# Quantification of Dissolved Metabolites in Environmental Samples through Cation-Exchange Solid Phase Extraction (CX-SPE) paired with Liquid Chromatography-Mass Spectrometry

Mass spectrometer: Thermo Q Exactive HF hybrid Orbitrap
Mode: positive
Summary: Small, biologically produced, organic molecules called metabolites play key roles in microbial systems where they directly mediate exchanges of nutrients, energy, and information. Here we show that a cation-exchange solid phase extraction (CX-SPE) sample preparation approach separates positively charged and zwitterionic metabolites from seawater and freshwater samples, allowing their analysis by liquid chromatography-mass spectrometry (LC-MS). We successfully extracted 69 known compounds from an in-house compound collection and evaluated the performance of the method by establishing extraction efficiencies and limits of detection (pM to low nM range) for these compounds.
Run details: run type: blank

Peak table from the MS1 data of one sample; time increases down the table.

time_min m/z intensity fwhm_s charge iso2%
2.88 324.846 4.8e4 5 - -
2.88 519.946 3.7e4 8 - -
2.88 442.868 3.7e4 8 - -
2.88 105.954 3.0e4 10 - -
2.90 149.014 1.1e5 11 - -
2.90 502.920 9.3e4 7 - -
2.90 500.922 9.1e4 8 - -
2.90 237.911 9.0e4 7 - -
2.90 416.020 6.7e4 16 - -
2.90 398.994 6.6e4 15 - -
2.90 103.956 5.9e4 10 - -
2.90 267.968 4.6e4 7 - -
2.90 418.018 4.4e4 11 - -
2.90 185.944 4.4e4 8 - -
2.90 341.872 4.4e4 6 - -
2.90 466.990 4.3e4 9 - -
2.90 191.018 3.3e4 15 - -
2.90 444.866 3.2e4 8 - -
2.90 121.966 2.7e4 6 - -
2.90 152.948 2.6e4 12 - -
2.90 546.957 2.3e4 4 - -
2.90 359.965 2.2e4 10 - -
2.90 504.918 2.1e4 4 - -
2.90 279.950 1.8e4 5 - -
2.90 230.118 1.6e4 7 - -
2.90 251.985 1.5e4 21 - -
2.92 258.086 1.1e5 8 - -
2.92 399.971 9.7e4 15 - -
2.92 464.992 5.8e4 16 - -
2.92 680.994 5.7e4 15 - -
2.92 384.978 5.2e4 15 - -
2.92 269.966 4.7e4 8 - -
2.92 517.948 4.3e4 8 - -
2.92 443.032 4.2e4 13 - -
2.92 302.305 4.2e4 254 - -
2.92 620.943 3.4e4 13 - -
2.92 608.120 2.9e4 8 - -
2.92 339.920 2.9e4 14 - -
2.92 386.976 2.6e4 10 - -
2.92 277.952 2.5e4 4 - -
2.92 416.214 2.2e4 26 - -
2.92 544.959 2.0e4 4 - -
2.92 302.138 1.9e4 18 - -
2.92 227.569 1.9e4 8 - -
2.93 397.032 4.3e4 8 - -
2.93 145.979 1.8e4 8 - -
2.95 105.045 1.2e5 6 - -
2.95 113.060 1.9e4 8 - -
2.95 217.107 1.8e4 22 - -
2.95 152.118 1.5e4 22 - -
2.95 119.060 1.5e4 12 - -
2.96 340.122 2.7e4 31 - -
2.96 108.056 1.7e4 22 - -
2.98 358.233 2.3e4 108 - -
2.98 436.342 2.2e4 34 - -
2.98 141.113 2.0e4 18 - -
2.98 100.051 1.7e4 10 - -
2.98 371.327 1.7e4 29 - -
2.99 261.121 2.4e4 24 - -
2.99 319.054 2.1e4 107 - -
3.01 61.061 2.3e4 59 - -
3.01 234.185 2.2e4 15 - -
3.01 663.453 2.2e4 11 - -
3.01 358.162 2.0e4 12 - -
3.01 183.101 1.8e4 6 - -
3.01 153.066 1.7e4 7 - -
3.01 191.129 1.6e4 7 - -
3.03 251.054 2.7e4 57 - -
3.03 232.061 2.4e4 17 - -
3.03 94.053 2.0e4 23 - -
3.03 316.175 2.0e4 8 - -
3.04 126.077 3.1e4 33 - -
3.04 227.563 2.2e4 14 - -
3.04 410.374 2.2e4 18 - -
3.04 131.081 2.1e4 60 - -
3.04 102.055 2.0e4 8 - -
3.04 381.109 1.8e4 16 - -
3.06 352.321 2.2e4 12 - -
3.06 143.118 2.2e4 8 - -
3.06 210.185 1.8e4 16 - -
3.06 445.666 1.7e4 15 - -
3.06 164.118 1.7e4 26 - -
3.06 245.194 1.6e4 7 - -
3.07 257.152 1.1e5 32 - -
3.07 80.948 5.9e4 161 - -
3.07 355.102 2.9e4 48 - -
3.07 398.264 2.3e4 41 - -
3.07 493.326 2.3e4 19 - -
3.07 108.081 1.8e4 8 - -
3.07 252.138 1.7e4 8 - -
3.07 149.060 1.7e4 23 - -
3.07 310.310 1.4e4 8 - -
3.09 275.103 2.1e4 16 - -
3.09 335.158 2.0e4 5 - -
3.09 288.144 1.9e4 22 - -
3.09 82.053 1.9e4 26 - -
3.09 101.060 1.3e4 9 - -
3.11 536.165 2.5e4 7 - -
3.11 148.097 2.1e4 17 - -
3.11 218.211 1.8e4 11 - -
3.11 432.387 1.7e4 16 - -
3.11 86.097 1.7e4 18 - -
3.11 73.085 1.5e4 9 - -
3.12 213.094 1.2e5 23 - -
3.12 175.039 1.0e5 14 - -
3.12 131.075 5.9e4 14 - -
3.12 177.113 1.9e4 40 - -
3.14 126.077 4.3e4 25 - -
3.14 120.081 2.4e4 31 - -
3.14 314.179 2.3e4 17 - -
3.14 281.149 1.8e4 22 - -
3.14 137.082 1.8e4 8 - -
3.15 216.066 3.7e4 21 - -
3.15 212.164 1.7e4 14 - -
3.17 397.398 2.3e4 16 - -
3.17 111.081 2.2e4 22 - -
3.17 717.126 2.0e4 12 - -
3.17 382.201 1.7e4 9 - -
3.20 316.175 1.7e4 15 - -
3.22 121.040 1.1e5 39 - -
3.22 252.137 2.1e4 8 - -
3.22 182.118 2.0e4 31 - -
3.22 226.210 1.5e4 8 - -
3.23 174.112 2.3e4 64 - -
3.25 226.122 3.7e4 74 - -
3.25 178.986 1.8e4 31 - -
3.25 251.985 1.6e4 10 - -
3.25 130.061 1.5e4 15 - -
3.25 183.101 1.3e4 7 - -
3.26 209.128 2.3e4 70 - -
3.26 180.113 2.2e4 63 - -
3.26 105.034 1.6e4 9 - -
3.28 352.321 1.8e4 8 - -
3.29 247.166 2.5e4 47 - -
3.29 349.993 1.7e4 8 - -
3.29 370.186 1.7e4 14 - -
3.29 299.160 1.6e4 10 - -
3.29 95.050 1.6e4 9 - -
3.31 194.128 1.8e4 38 - -
3.31 135.102 1.7e4 9 - -
3.33 245.095 2.0e4 7 - -
3.33 663.453 2.0e4 17 - -
3.33 140.034 1.6e4 5 - -
3.36 137.071 2.1e4 20 - -
3.36 416.214 1.9e4 17 - -
3.36 102.055 1.9e4 9 - -
3.36 335.978 1.9e4 16 - -
3.36 193.159 1.6e4 6 - -
3.37 150.112 3.5e4 21 - -
3.37 474.144 2.5e4 26 - -
3.37 242.284 1.6e4 19 - -
3.37 294.133 1.6e4 6 - -
3.39 125.043 4.1e4 36 - -
3.39 314.179 1.9e4 10 - -
3.39 381.109 1.8e4 17 - -
3.39 214.180 1.7e4 10 - -
3.40 139.050 1.1e5 42 - -
3.40 412.390 8.6e4 8 - -
3.40 112.062 6.8e4 14 - -
3.40 220.133 2.6e4 261 - -
3.40 120.081 2.3e4 30 - -
3.40 215.103 2.1e4 54 - -
3.40 421.233 2.1e4 20 - -
3.40 406.056 2.0e4 9 - -
3.40 117.102 2.0e4 22 - -
3.40 227.555 1.9e4 16 - -
3.40 258.243 1.9e4 17 - -
3.40 85.051 1.8e4 6 - -
3.40 119.086 1.7e4 13 - -
3.40 213.160 1.7e4 37 - -
3.42 96.056 5.7e4 25 - -
3.42 134.096 2.4e4 20 - -
3.42 97.051 2.3e4 7 - -
3.42 106.065 2.3e4 15 - -
3.42 70.041 2.2e4 11 - -
3.42 203.139 2.2e4 18 - -
3.42 217.107 2.1e4 20 - -
3.42 108.056 2.1e4 14 - -
3.42 358.162 1.9e4 11 - -
3.42 141.113 1.8e4 26 - -
3.42 127.061 1.7e4 12 - -
3.44 708.511 2.5e4 126 - -
3.44 108.081 2.2e4 22 - -
3.44 86.097 2.1e4 22 - -
3.44 108.045 2.0e4 18 - -
3.44 613.245 2.0e4 31 - -
3.44 124.112 1.7e4 9 - -
3.45 127.050 2.2e4 43 - -
3.45 121.076 2.1e4 49 - -
3.45 155.081 2.0e4 19 - -
3.45 536.165 1.9e4 8 - -
3.45 445.666 1.9e4 7 - -
3.45 410.183 1.9e4 19 - -
3.45 240.232 1.7e4 15 - -
3.47 105.045 1.1e5 5 - -
3.47 152.070 1.9e4 18 - -
3.47 281.149 1.8e4 11 - -
3.47 100.051 1.8e4 16 - -
3.47 150.091 1.6e4 9 - -
3.48 91.042 2.4e4 112 - -
